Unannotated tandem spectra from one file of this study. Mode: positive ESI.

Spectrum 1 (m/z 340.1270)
340.1264: 100

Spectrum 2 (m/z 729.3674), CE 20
729.3663: 100; 497.2718: 4

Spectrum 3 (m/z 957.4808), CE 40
835.4525: 100; 327.1436: 3

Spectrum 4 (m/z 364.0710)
196.0715: 100; 364.0702: 3

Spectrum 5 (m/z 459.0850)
459.0849: 100; 123.0241: 63

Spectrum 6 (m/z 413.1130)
413.1117: 100; 313.1423: 1; 353.0916: 1

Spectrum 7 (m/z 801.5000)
173.0020: 100; 173.0100: 34

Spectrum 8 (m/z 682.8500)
406.9300: 100

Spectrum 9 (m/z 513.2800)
513.2800: 100; 385.1960: 1; 378.2740: 1

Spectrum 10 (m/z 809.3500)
809.3520: 100; 471.0980: 1

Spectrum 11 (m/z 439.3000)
143.0850: 100

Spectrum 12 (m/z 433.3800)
216.0890: 100

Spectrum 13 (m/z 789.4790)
789.4730: 100; 373.1270: 1

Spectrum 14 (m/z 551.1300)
551.1330: 100; 385.1100: 55; 425.2290: 11

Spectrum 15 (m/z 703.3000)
261.1310: 100

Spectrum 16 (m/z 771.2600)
771.2690: 100; 539.1750: 1; 369.1160: 1

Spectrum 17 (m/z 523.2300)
523.2310: 100; 385.1990: 1

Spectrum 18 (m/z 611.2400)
323.1550: 100; 566.3600: 41

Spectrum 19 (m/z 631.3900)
631.3970: 100; 559.2970: 4; 559.2740: 1

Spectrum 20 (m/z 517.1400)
367.1660: 100

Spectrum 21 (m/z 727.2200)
727.2190: 100; 726.2070: 4

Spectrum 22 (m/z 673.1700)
521.1250: 100; 539.1350: 59

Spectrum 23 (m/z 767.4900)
645.3580: 100; 500.2820: 85

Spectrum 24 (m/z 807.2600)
292.0730: 100

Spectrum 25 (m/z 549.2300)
385.2130: 100; 414.3400: 88

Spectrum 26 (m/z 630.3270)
630.3260: 100; 570.3050: 1

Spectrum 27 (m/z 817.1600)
407.1950: 100; 408.2020: 28

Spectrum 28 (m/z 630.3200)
441.2410: 100

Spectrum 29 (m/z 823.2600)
378.2060: 100

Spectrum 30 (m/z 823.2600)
432.3070: 100

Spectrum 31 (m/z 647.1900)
647.1940: 100; 501.1360: 42; 298.1460: 1

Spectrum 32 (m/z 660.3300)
660.3350: 100; 600.3150: 2

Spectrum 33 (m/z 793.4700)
793.4680: 100; 335.0930: 100; 144.0820: 16

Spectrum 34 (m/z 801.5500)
632.3040: 100; 646.3320: 34

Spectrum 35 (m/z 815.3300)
439.1220: 100; 632.3170: 35

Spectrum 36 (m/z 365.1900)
204.0800: 100; 249.1960: 67

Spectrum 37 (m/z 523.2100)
165.0690: 100

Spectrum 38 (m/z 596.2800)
574.3010: 100; 596.2820: 20; 515.3630: 2

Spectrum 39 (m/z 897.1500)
266.0800: 100

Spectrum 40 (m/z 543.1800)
543.1820: 100; 461.1410: 1

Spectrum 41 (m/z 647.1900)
91.0540: 100; 137.0590: 42

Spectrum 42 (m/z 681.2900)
481.2600: 100

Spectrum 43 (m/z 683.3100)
683.3020: 100; 410.2440: 1

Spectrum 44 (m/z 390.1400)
390.1420: 100; 188.0690: 1

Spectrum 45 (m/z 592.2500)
592.2460: 100; 453.2000: 1

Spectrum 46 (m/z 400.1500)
263.0900: 100; 269.0890: 100

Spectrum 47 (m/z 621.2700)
621.2720: 100; 481.2320: 1; 573.3990: 1

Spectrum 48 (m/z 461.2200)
461.2180: 100; 444.1900: 34; 433.2220: 15

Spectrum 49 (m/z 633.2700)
400.1140: 100

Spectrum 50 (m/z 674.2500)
674.2480: 100; 659.2260: 1

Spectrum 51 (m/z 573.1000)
573.1020: 100; 378.1840: 2

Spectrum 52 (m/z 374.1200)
152.0550: 100

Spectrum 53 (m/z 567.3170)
100.1125: 100

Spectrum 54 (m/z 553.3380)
114.1282: 100

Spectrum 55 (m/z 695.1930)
695.1927: 100; 389.1027: 1

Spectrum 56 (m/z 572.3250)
572.3247: 100; 554.3124: 3; 522.2851: 1

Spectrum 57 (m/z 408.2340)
309.1643: 100; 408.2318: 25; 310.1671: 9

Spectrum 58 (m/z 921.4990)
921.4985: 100; 777.4207: 1

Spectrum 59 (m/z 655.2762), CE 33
655.2774: 100; 596.2618: 9; 523.2376: 6

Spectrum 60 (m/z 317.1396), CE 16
317.1396: 100; 302.1162: 4; 274.1213: 2
